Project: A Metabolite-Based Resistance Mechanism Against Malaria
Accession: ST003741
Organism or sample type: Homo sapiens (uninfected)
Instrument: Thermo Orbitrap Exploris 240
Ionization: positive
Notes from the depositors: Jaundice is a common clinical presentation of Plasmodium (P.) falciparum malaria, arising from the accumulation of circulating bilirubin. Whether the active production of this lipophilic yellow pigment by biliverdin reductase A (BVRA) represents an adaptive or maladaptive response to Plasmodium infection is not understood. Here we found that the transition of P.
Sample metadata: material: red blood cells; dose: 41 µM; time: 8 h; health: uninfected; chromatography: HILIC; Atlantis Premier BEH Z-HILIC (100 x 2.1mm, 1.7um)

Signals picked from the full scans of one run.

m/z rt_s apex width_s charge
798.421 1005 2.0e5 12 -
844.998 1005 1.8e5 23 -
781.515 1005 1.5e5 9 -
760.500 1005 1.4e5 10 -
848.717 1005 1.3e5 8 -
723.383 1005 1.1e5 12 -
861.862 1005 1.1e5 7 -
845.662 1005 1.1e5 15 -
801.419 1005 1.1e5 6 -
892.468 1005 1.0e5 50 -
847.828 1005 9.5e4 7 3
861.762 1005 9.2e4 9 -
864.261 1005 7.1e4 9 -
203.223 1005 7.1e4 6 -
899.110 1005 6.8e4 8 -
892.057 1006 2.4e5 13 -
843.943 1006 2.4e5 11 -
781.697 1006 1.9e5 7 -
859.564 1006 1.8e5 13 -
798.209 1006 1.8e5 18 -
798.473 1006 1.5e5 16 -
846.331 1006 1.2e5 4 -
798.632 1006 9.8e4 26 -
850.443 1006 9.2e4 18 -
801.683 1006 8.5e4 17 -
800.947 1006 7.3e4 8 -
724.238 1006 6.8e4 12 -
239.966 1006 6.7e4 19 -
808.834 1006 6.0e4 4 -
894.288 1007 1.6e5 12 -
760.450 1007 1.5e5 13 -
859.465 1007 1.5e5 8 -
888.291 1007 1.4e5 10 -
799.736 1007 1.4e5 17 -
714.975 1007 1.3e5 6 -
850.657 1007 1.2e5 14 -
894.644 1007 1.1e5 8 -
892.410 1007 1.0e5 10 -
801.203 1007 7.7e4 7 -
844.607 1007 7.6e4 10 3
